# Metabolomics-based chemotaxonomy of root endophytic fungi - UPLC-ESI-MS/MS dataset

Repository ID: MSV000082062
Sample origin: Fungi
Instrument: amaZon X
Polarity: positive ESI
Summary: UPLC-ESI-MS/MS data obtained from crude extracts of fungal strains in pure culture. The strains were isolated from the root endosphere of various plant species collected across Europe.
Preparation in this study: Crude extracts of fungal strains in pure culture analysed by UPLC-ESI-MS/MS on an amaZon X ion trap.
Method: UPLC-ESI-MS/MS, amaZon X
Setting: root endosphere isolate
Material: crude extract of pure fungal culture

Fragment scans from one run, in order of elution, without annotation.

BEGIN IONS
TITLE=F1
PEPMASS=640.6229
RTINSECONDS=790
623.457 16
623.234 10
607.314 10
592.930 8
581.272 10
558.928 6
557.155 12
554.335 5
511.304 7
503.085 5
487.053 8
483.428 11
471.272 7
455.039 12
419.178 11
414.897 7
399.960 7
382.959 17
371.992 9
354.928 9
351.178 9
328.812 7
318.960 10
303.190 9
285.272 6
284.299 11
283.105 100
256.158 5
END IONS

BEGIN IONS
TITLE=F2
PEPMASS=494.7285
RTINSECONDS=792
479.021 13
477.181 3
476.864 15
471.809 8
462.208 4
452.243 8
451.207 4
450.149 23
449.959 7
434.115 10
423.056 17
391.991 7
375.022 9
354.022 5
339.129 4
338.896 5
322.865 7
298.333 5
292.020 5
283.000 23
272.147 17
271.123 60
270.132 100
237.770 3
224.803 5
214.772 6
212.897 7
208.803 7
END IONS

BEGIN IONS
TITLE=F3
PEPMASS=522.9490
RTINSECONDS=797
503.971 1
387.064 2
382.084 1
299.199 17
298.232 100
296.233 3
271.243 16
270.209 74
268.243 3
221.934 1
END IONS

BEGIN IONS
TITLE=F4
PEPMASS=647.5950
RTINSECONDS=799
630.147 17
629.401 38
618.554 15
615.255 18
611.135 15
592.311 34
591.365 100
588.272 28
579.428 17
573.178 15
567.034 15
565.088 87
546.622 23
534.992 20
517.460 23
505.116 23
489.174 35
442.096 38
441.173 83
437.084 21
422.054 25
403.075 30
384.952 65
350.031 22
346.892 21
290.995 26
272.928 21
234.865 21
END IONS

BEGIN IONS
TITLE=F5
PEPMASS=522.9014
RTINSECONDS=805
509.213 4
507.460 10
506.335 7
505.896 2
505.401 5
505.119 2
504.709 3
504.127 11
503.084 4
502.397 4
500.243 11
477.290 10
466.489 2
463.052 2
462.089 4
459.142 10
423.803 2
421.989 10
393.865 2
367.741 7
308.209 2
299.249 12
298.230 100
296.357 11
271.137 11
270.182 92
268.258 6
200.833 2
END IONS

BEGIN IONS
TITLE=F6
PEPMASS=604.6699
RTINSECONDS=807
603.028 100
602.530 58
601.800 12
583.022 9
582.593 9
581.760 10
550.710 9
550.387 9
549.442 14
548.451 13
547.469 20
546.818 25
546.376 13
546.110 11
545.562 9
545.297 13
544.842 10
544.579 21
544.160 22
543.320 24
542.795 12
542.111 9
524.061 20
523.037 11
522.853 13
522.012 46
506.017 14
461.053 9
END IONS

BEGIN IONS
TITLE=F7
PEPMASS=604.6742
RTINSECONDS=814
602.975 36
602.764 100
602.276 36
601.664 11
583.001 9
581.792 15
548.766 9
546.803 18
546.140 8
545.897 13
545.595 13
545.238 24
544.963 9
544.345 8
543.652 12
542.735 14
542.478 8
542.237 8
541.849 12
541.003 9
529.183 8
524.000 18
523.027 32
522.045 45
505.987 18
503.953 13
447.158 8
423.892 10
END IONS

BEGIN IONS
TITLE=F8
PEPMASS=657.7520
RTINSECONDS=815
641.374 51
641.130 26
639.326 20
626.459 10
616.335 10
613.310 15
611.553 14
581.022 16
574.242 16
550.874 19
516.262 14
513.221 28
500.991 20
459.072 11
426.178 11
378.991 14
375.992 10
375.034 24
372.897 23
337.161 21
330.084 12
324.928 23
320.054 22
319.002 100
317.053 13
304.954 21
304.713 13
250.984 52
END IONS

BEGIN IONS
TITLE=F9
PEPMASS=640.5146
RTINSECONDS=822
604.199 21
596.365 28
584.303 38
582.178 37
579.243 48
578.960 20
573.433 22
573.242 28
568.210 23
557.967 19
553.078 42
517.396 45
513.022 35
502.491 47
487.151 100
482.991 27
440.990 20
415.053 90
396.149 31
374.866 33
365.053 25
312.897 19
312.147 52
303.741 18
302.772 49
286.984 32
256.890 24
202.803 28
END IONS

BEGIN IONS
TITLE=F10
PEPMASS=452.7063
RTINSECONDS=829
436.146 4
434.934 23
341.115 7
326.938 6
314.115 3
313.266 26
312.199 100
310.141 6
298.302 3
296.209 6
288.991 16
273.022 7
194.991 3
184.116 15
181.053 4
173.115 10
END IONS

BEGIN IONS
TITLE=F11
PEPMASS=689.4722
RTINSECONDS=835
670.281 85
656.366 50
653.334 30
632.094 70
630.491 30
614.224 51
608.022 100
607.361 46
596.273 29
591.521 28
588.303 86
576.240 40
573.272 27
572.615 28
571.290 58
545.209 71
531.207 53
522.991 30
519.941 57
516.304 44
489.179 27
462.844 49
419.055 51
406.928 27
406.053 61
392.806 28
291.929 38
232.928 36
END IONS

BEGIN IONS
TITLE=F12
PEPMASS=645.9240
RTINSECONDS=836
644.397 21
628.991 29
627.373 30
619.303 29
612.616 32
603.586 51
588.178 33
587.240 39
565.197 51
565.011 75
558.178 31
540.365 36
519.244 31
514.272 39
492.225 37
485.053 27
479.062 33
475.132 36
473.053 27
459.026 69
378.022 46
366.928 26
361.136 28
356.896 30
300.803 38
286.991 32
279.087 32
180.949 100
END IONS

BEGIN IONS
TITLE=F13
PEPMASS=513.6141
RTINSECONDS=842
511.111 9
468.203 5
467.149 59
451.145 34
429.080 7
425.151 48
422.678 44
368.240 65
341.272 100
340.080 10
329.085 40
283.021 35
256.928 43
226.173 11
215.959 20
END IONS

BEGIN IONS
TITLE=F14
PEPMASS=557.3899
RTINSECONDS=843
555.310 31
540.615 49
540.085 48
539.241 100
538.475 21
538.242 70
513.209 25
511.897 22
510.208 17
474.893 8
447.025 35
442.990 15
433.053 93
427.147 57
401.303 23
370.871 91
333.116 46
326.959 28
297.021 21
282.959 30
274.865 18
270.083 13
268.897 21
262.991 86
256.084 15
241.959 14
240.834 75
224.834 32
END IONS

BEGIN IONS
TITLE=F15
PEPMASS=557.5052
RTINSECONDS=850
555.241 56
541.209 55
540.185 32
539.928 37
539.401 20
539.214 56
538.366 16
537.455 15
474.948 3
443.178 29
376.960 23
371.014 100
356.084 35
312.146 20
311.242 47
306.831 4
283.122 88
273.022 11
271.116 12
257.741 46
249.897 32
238.926 11
178.110 22
END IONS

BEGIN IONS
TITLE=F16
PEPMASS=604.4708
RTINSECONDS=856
602.560 100
602.148 65
601.835 18
585.416 13
583.209 15
582.070 16
557.917 15
551.270 22
550.339 21
548.878 23
548.676 19
548.205 11
546.736 43
546.458 17
546.081 22
545.236 36
543.603 35
542.696 34
540.595 12
523.863 23
523.237 11
522.035 44
503.991 24
503.236 20
485.241 11
476.960 12
424.058 31
405.896 10
END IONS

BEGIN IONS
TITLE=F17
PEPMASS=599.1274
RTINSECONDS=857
597.215 49
583.256 65
580.388 98
561.240 31
554.241 40
536.272 100
527.146 27
515.339 56
514.890 85
511.085 58
495.490 61
482.990 61
476.053 34
472.053 37
463.054 45
461.147 23
458.209 23
457.116 29
448.116 38
415.022 57
401.148 74
399.053 28
386.178 90
360.960 35
353.084 42
295.178 22
261.303 38
228.928 42
END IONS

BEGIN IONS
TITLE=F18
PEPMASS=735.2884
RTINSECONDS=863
733.457 7
695.365 8
656.087 4
655.188 28
654.286 100
653.743 9
653.226 34
652.273 8
636.022 5
621.084 5
603.115 5
581.116 6
535.089 5
534.017 7
520.220 47
519.192 29
517.190 4
503.995 4
503.252 13
502.264 35
501.184 28
396.678 6
386.960 5
386.093 28
385.197 7
385.016 17
321.022 5
292.032 6
END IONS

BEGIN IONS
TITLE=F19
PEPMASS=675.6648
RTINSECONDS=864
657.414 20
657.159 21
632.209 23
630.429 18
630.280 25
628.460 21
618.554 20
616.400 21
592.115 16
570.182 21
556.304 23
555.246 35
542.208 41
541.143 100
520.834 22
511.116 14
503.224 28
475.053 35
420.053 34
393.116 25
391.086 14
389.803 22
388.940 76
370.084 22
364.084 26
358.959 16
284.904 16
252.302 41
END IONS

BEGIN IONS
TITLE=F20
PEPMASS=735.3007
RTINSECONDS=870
733.496 100
728.240 7
724.897 16
718.563 3
718.365 21
716.617 16
699.442 6
681.553 17
655.271 18
654.364 21
599.303 18
594.211 8
575.428 39
563.178 22
551.321 26
548.114 8
520.150 27
518.303 14
502.142 5
487.057 7
483.209 42
463.084 15
414.809 16
386.963 26
357.866 32
338.834 11
270.955 18
270.741 22
END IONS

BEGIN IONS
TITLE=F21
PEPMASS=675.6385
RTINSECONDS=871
665.241 33
618.431 31
603.428 24
591.243 32
585.302 26
574.437 22
573.227 100
563.147 23
557.184 25
555.500 56
555.231 57
551.056 19
550.053 24
549.241 43
533.397 76
531.116 30
505.154 24
502.053 22
481.241 26
477.176 24
467.241 27
431.021 30
394.084 34
335.991 26
324.991 34
322.930 50
321.115 20
260.991 72
END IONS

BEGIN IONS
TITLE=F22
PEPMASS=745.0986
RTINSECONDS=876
729.491 1
713.351 3
697.146 2
686.397 2
676.419 7
675.369 8
666.334 1
665.398 18
664.360 100
663.773 5
663.402 56
663.029 1
615.397 1
608.327 16
607.231 8
577.552 1
553.147 6
552.309 2
552.084 2
366.963 4
END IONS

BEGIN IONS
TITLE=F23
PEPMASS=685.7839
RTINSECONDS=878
683.651 18
683.365 10
669.866 29
668.995 100
668.428 16
655.272 17
653.465 27
653.234 24
652.866 32
651.460 20
645.329 7
613.145 7
604.273 17
601.310 35
597.148 16
541.271 13
533.208 10
532.585 57
517.085 27
515.438 18
515.215 36
513.990 10
456.990 27
381.084 22
300.865 35
298.241 19
294.989 7
284.242 43
END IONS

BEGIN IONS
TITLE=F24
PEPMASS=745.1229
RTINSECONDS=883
743.256 5
728.458 2
686.365 3
675.772 2
666.300 18
665.298 40
664.993 4
664.423 100
663.892 7
663.367 40
619.366 8
608.187 10
607.661 3
607.237 8
552.029 10
551.233 10
511.366 2
503.272 5
482.116 2
391.052 3
END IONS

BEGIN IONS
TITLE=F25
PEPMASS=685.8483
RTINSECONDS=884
668.345 100
668.054 47
667.365 9
657.272 9
653.148 10
640.912 25
623.521 25
615.423 10
613.399 28
604.350 13
604.116 39
603.260 72
598.490 18
589.459 68
584.899 41
545.366 71
530.208 17
515.253 40
513.116 71
474.150 38
469.147 68
456.924 9
432.991 22
428.054 25
365.053 22
282.928 75
274.897 17
195.927 14
END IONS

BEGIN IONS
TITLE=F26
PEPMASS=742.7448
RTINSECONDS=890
725.472 4
711.334 2
702.584 4
697.491 4
686.430 2
679.592 5
665.959 1
665.438 6
664.810 4
664.370 49
663.701 3
663.337 100
662.225 5
661.932 1
661.490 2
642.553 2
608.255 6
607.286 20
603.690 5
557.279 1
552.299 2
551.084 4
542.962 3
461.084 2
389.959 2
END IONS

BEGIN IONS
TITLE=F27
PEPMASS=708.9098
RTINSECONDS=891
707.372 2
692.116 2
691.272 1
665.354 7
664.389 30
663.873 4
663.353 100
662.913 3
641.486 2
627.029 1
609.310 5
608.259 15
607.707 1
607.311 27
552.114 2
525.990 1
495.147 1
455.334 1
424.178 1
350.053 2
318.991 1
END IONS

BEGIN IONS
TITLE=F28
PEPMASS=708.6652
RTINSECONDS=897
707.115 2
692.293 3
691.178 2
664.407 38
663.352 100
662.860 3
661.210 2
646.365 2
645.241 2
641.406 4
639.614 3
639.275 2
637.433 3
630.211 3
627.274 3
625.147 2
609.358 2
608.284 20
607.362 24
587.565 8
553.117 4
497.245 4
462.241 2
427.116 5
406.022 3
387.022 3
353.987 2
281.053 3
END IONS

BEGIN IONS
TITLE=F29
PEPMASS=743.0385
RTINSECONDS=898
724.554 3
723.623 2
723.364 1
685.521 3
672.271 2
665.342 5
664.809 3
664.334 36
663.637 11
663.369 100
662.608 8
608.196 15
607.243 2
607.090 7
586.303 4
571.366 4
561.242 6
555.210 2
551.839 6
543.303 2
539.178 2
507.239 1
461.115 6
270.897 2
END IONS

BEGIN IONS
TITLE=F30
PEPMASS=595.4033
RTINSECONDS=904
593.431 21
593.283 68
592.678 98
579.210 62
578.492 56
577.355 87
561.432 46
561.116 39
511.367 54
509.142 12
508.208 22
478.365 36
468.897 44
436.992 83
431.928 39
430.147 59
426.178 46
396.990 14
386.021 18
367.240 69
358.272 37
339.022 100
319.085 41
311.167 29
309.115 61
284.928 34
268.258 11
172.928 71
END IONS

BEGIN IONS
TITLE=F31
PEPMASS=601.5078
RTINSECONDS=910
583.236 11
574.147 5
572.346 1
545.218 15
521.242 7
505.305 23
499.209 10
491.261 1
488.930 13
473.136 29
463.021 9
459.264 6
442.022 8
430.022 12
414.835 20
388.873 19
349.021 100
347.053 10
327.210 19
302.053 18
287.053 6
258.080 3
245.084 21
END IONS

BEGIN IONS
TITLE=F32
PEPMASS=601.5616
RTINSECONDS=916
583.397 26
572.333 9
561.179 8
535.155 5
529.303 15
520.239 7
519.088 9
518.893 3
517.959 8
509.491 9
476.116 10
472.054 19
471.014 28
460.991 15
459.083 8
439.146 12
416.084 30
403.113 8
362.865 16
350.829 3
349.059 19
348.897 100
344.209 23
313.959 10
312.209 9
300.845 10
283.090 15
257.052 6
END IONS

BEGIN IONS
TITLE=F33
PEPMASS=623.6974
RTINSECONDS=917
597.288 60
591.428 54
586.178 47
579.369 25
563.554 22
549.429 68
547.261 100
542.042 16
541.341 55
540.962 86
540.088 92
534.254 91
519.119 31
518.839 15
508.116 40
493.178 62
464.363 17
452.991 53
419.023 39
395.272 91
376.022 26
367.209 28
355.054 20
331.116 41
310.022 30
214.834 33
198.896 19
196.928 59
END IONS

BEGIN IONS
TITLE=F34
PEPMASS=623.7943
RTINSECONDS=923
590.022 41
579.466 6
579.210 10
578.207 8
576.240 26
565.178 100
542.959 28
540.995 43
537.022 30
536.085 52
530.239 12
526.240 27
521.397 34
463.022 87
450.307 12
449.991 15
397.109 7
375.991 31
368.315 9
368.114 17
367.308 20
367.114 12
353.053 12
326.989 16
311.209 32
285.115 30
271.803 24
235.053 21
END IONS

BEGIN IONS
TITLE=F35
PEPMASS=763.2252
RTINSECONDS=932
761.646 61
746.422 15
683.335 41
682.239 27
659.584 42
633.277 100
631.312 3
591.115 58
562.000 4
547.740 36
544.928 71
537.138 3
504.861 14
493.241 73
481.145 34
457.241 27
448.993 67
268.739 23
END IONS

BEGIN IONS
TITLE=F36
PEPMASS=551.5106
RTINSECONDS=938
535.288 88
531.397 13
519.240 7
518.178 20
507.179 11
505.027 6
487.272 27
485.178 16
474.027 9
471.022 36
463.239 5
433.210 18
425.154 8
424.896 5
418.017 4
382.731 8
382.373 30
317.052 4
311.052 6
299.163 36
298.218 100
297.210 29
294.991 22
288.051 5
284.178 18
270.022 26
239.083 7
235.960 20
END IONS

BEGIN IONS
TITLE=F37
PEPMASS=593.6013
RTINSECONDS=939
576.275 13
574.303 53
534.991 58
533.146 4
532.048 11
511.084 33
509.169 100
469.022 28
458.928 76
428.241 60
420.792 3
384.991 41
365.334 26
351.147 25
337.114 18
324.928 35
305.986 6
278.992 79
217.053 38
END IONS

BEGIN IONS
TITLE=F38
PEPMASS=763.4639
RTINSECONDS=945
758.022 4
745.209 2
737.147 2
720.428 2
704.366 3
684.213 7
683.329 27
682.358 100
681.388 42
679.866 2
664.304 2
562.991 2
562.166 7
561.839 3
561.248 1
547.396 2
546.586 3
546.084 1
545.084 1
544.273 1
543.210 3
521.179 1
397.053 1
337.053 1
END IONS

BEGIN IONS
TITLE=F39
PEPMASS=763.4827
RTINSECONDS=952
761.241 21
737.428 55
734.498 6
690.846 48
685.398 35
684.556 24
684.409 31
683.330 91
682.303 19
637.143 43
564.272 57
507.000 1
503.393 7
488.064 100
472.060 46
409.051 12
389.114 14
361.010 32
345.928 71
END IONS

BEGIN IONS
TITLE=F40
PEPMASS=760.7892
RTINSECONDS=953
743.365 8
742.398 12
700.552 6
682.423 100
682.110 20
681.899 54
681.432 17
681.289 38
680.626 13
673.460 9
664.492 5
601.365 5
585.428 22
492.053 21
489.209 12
415.020 4
413.111 3
END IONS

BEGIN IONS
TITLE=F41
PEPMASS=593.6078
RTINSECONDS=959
577.397 35
575.390 40
515.303 32
512.119 88
511.021 19
510.402 42
510.059 59
509.308 27
509.152 50
507.175 5
478.178 17
450.799 8
411.834 54
406.083 18
396.303 100
371.210 70
356.991 23
271.084 38
264.741 20
END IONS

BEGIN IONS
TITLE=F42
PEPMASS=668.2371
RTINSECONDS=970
666.566 1
666.241 3
650.270 1
646.397 2
606.459 2
589.285 4
588.348 17
587.302 100
586.717 1
586.297 30
584.397 2
550.866 1
530.145 2
490.116 2
437.084 1
435.004 2
393.148 1
END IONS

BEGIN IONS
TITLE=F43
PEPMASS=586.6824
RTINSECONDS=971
569.244 1
568.238 3
567.544 1
541.138 1
532.289 5
531.190 29
530.520 8
530.229 100
522.327 2
518.990 2
513.116 3
503.177 2
496.991 2
495.147 2
476.061 4
475.117 21
474.131 46
466.928 2
361.084 1
312.210 2
266.971 2
END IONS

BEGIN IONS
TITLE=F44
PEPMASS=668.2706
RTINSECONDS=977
649.310 15
631.520 11
607.361 41
597.130 43
590.292 2
589.572 6
589.334 31
588.230 74
587.239 100
586.381 48
577.458 6
557.085 16
540.209 31
481.216 20
461.124 47
455.209 26
391.021 11
375.085 33
330.990 14
286.835 12
END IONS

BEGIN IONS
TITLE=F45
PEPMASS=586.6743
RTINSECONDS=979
580.601 5
579.959 32
569.373 18
551.304 29
549.392 2
532.239 8
531.347 23
531.059 17
530.775 17
530.302 100
527.010 1
475.150 18
474.884 3
474.188 5
474.015 49
473.178 16
446.241 16
443.116 24
418.959 10
414.929 30
372.022 30
370.967 14
355.018 3
348.987 2
328.864 7
END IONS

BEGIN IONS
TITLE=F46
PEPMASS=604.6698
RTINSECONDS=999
602.966 100
602.616 62
602.253 46
601.948 23
581.674 13
565.927 10
560.057 10
553.325 18
552.030 11
549.088 25
547.571 14
546.934 12
546.319 21
546.020 11
544.958 10
544.118 11
543.700 31
542.231 11
541.810 23
524.126 28
522.983 19
522.092 30
506.060 18
503.863 13
484.147 16
483.058 20
421.879 18
256.147 17
END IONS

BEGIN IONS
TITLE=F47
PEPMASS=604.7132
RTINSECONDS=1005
603.110 49
602.783 100
602.363 54
582.645 8
564.208 10
550.140 8
548.066 12
547.063 11
546.342 13
546.089 9
545.930 14
545.670 21
545.174 19
544.790 18
544.397 8
544.249 14
543.834 12
543.275 22
542.839 14
541.399 20
523.984 14
522.996 15
522.523 8
522.012 61
505.995 11
504.007 12
483.174 10
423.992 15
END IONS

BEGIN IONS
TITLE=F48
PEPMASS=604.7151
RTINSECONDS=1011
603.128 94
602.819 100
602.319 43
582.643 10
582.324 10
581.871 12
552.321 12
550.736 10
546.813 11
546.364 10
545.434 16
544.942 14
544.744 21
544.405 27
544.014 11
543.580 22
543.265 12
543.054 13
542.827 10
542.206 9
541.721 14
524.049 40
523.032 42
522.060 46
506.012 31
505.054 12
504.039 12
439.938 9
END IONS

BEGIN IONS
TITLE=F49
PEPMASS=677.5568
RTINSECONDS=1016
659.288 19
648.929 17
631.136 17
630.924 20
619.147 18
613.119 25
607.201 17
596.884 19
595.894 35
595.296 100
594.856 47
594.244 49
593.928 18
593.622 16
578.898 19
563.116 21
507.220 14
506.053 22
469.148 15
434.959 19
418.866 17
394.991 16
348.022 16
340.002 47
339.130 39
337.866 24
336.928 24
268.740 14
END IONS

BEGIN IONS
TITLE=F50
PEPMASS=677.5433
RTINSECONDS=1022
659.188 21
650.208 12
649.178 17
641.304 18
631.866 20
631.069 15
597.025 18
596.364 17
595.244 67
594.859 39
594.346 100
593.948 30
557.671 12
530.866 14
525.165 16
521.022 12
465.898 32
464.794 28
440.074 13
420.865 22
411.741 19
406.709 20
359.809 17
338.964 35
326.959 14
292.928 13
237.054 18
228.772 17
END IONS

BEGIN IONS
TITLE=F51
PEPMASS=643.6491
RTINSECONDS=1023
628.053 42
627.430 49
625.366 31
624.460 36
606.740 30
603.933 49
602.920 97
600.522 49
599.430 48
597.867 20
595.929 21
582.116 26
562.761 56
560.367 38
559.923 50
516.773 30
511.178 100
505.022 30
477.033 20
473.054 30
464.151 38
458.772 54
414.803 64
361.020 39
340.059 26
336.898 37
304.958 18
184.865 24
END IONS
